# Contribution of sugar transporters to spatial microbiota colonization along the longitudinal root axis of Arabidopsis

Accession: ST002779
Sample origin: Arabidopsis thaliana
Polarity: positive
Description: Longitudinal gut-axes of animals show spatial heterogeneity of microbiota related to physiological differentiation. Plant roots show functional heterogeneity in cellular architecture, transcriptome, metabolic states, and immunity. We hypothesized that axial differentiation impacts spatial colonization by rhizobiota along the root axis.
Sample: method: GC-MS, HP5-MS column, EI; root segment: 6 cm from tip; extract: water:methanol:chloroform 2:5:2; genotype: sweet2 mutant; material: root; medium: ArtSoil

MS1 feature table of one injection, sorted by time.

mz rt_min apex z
159.1 23.51 4.3e3 -
93.0 23.51 3.6e3 -
109.1 23.51 3.0e3 -
139.1 23.51 2.9e3 -
157.0 23.51 2.5e3 -
241.1 23.51 1.4e3 -
201.1 23.51 1.2e3 -
129.0 23.51 9.8e3 -
81.1 23.51 6.1e3 -
394.4 23.51 5.1e3 1
130.0 23.51 2.7e3 -
123.0 23.51 2.4e3 -
120.0 23.51 2.2e3 -
173.0 23.51 2.2e3 -
271.1 23.51 1.8e3 1
354.3 23.51 1.5e3 -
160.0 23.51 1.4e3 -
187.0 23.51 1.2e3 -
484.4 23.52 5.4e3 1
107.0 23.52 3.4e3 -
213.1 23.52 2.5e3 -
379.3 23.52 2.2e3 -
158.0 23.52 1.9e3 -
185.1 23.52 1.5e3 -
199.1 23.52 1.5e3 -
169.0 23.52 1.5e3 -
144.1 23.52 1.5e3 -
229.1 23.52 1.3e3 -
351.3 23.52 2.2e3 -
211.0 23.52 2.2e3 -
155.0 23.52 1.8e3 -
406.0 23.58 1.3e3 -
156.1 23.62 2.2e3 -
218.1 23.66 3.9e3 -
204.0 23.66 2.8e3 -
271.0 23.66 2.6e3 1
320.1 23.66 1.7e3 -
452.2 23.66 1.5e3 1
262.0 23.66 1.2e3 -
233.0 23.66 1.2e3 -
